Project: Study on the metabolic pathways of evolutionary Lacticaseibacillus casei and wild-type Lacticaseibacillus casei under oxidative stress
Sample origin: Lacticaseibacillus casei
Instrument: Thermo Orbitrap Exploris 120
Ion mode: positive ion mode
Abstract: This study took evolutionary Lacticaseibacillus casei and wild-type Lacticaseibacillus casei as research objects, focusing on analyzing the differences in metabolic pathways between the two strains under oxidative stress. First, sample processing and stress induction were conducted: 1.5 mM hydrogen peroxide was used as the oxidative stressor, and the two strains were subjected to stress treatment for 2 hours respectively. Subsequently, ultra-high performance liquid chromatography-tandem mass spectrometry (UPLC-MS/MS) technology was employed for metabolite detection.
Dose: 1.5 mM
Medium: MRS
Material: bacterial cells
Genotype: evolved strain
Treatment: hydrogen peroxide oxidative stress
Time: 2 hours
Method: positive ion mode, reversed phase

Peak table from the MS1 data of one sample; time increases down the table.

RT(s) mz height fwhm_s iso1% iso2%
230 80.2140 4.0e6 2 - -
230 637.8682 3.8e6 2 54 -
230 631.8190 3.5e6 2 76 -
230 692.7425 3.2e6 3 100 -
230 82.0501 3.1e6 3 - -
230 81.1042 2.6e6 3 - -
230 82.1059 2.4e6 3 - -
230 491.7920 1.9e6 1 - -
231 433.2534 1.1e7 3 51 -
231 536.3111 1.0e7 3 48 -
231 502.8140 8.8e6 2 50 -
231 553.3387 8.4e6 2 72 -
231 882.5271 2.7e6 2 58 -
231 748.3799 2.7e6 3 - -
231 629.3547 2.2e6 3 - -
231 511.3271 1.1e7 2 57 -
231 481.9519 9.6e6 3 - -
231 762.9388 9.0e6 3 78 -
231 544.8243 8.2e6 2 - -
231 507.3096 7.0e6 3 81 -
231 659.8817 4.5e6 3 64 -
231 82.6042 3.5e6 2 - -
231 84.4961 2.7e6 2 - -
231 82.6599 2.6e6 2 - -
231 722.7620 2.4e6 3 - -
231 636.4177 2.3e6 1 - -
231 498.6442 2.3e6 3 - -
231 71.1532 2.2e6 2 - -
231 83.5501 2.0e6 2 - -
231 494.3023 1.2e7 3 43 -
231 842.5312 4.2e6 2 - -
231 754.4250 4.0e6 2 67 -
231 514.6371 3.2e6 2 - -
231 540.3754 2.4e6 2 - -
232 455.2665 6.2e6 3 55 -
232 784.9511 5.9e6 4 93 -
232 680.4164 5.8e6 3 47 -
232 558.3258 5.5e6 2 52 -
232 463.7797 5.0e6 3 57 -
232 430.2825 4.7e6 3 55 -
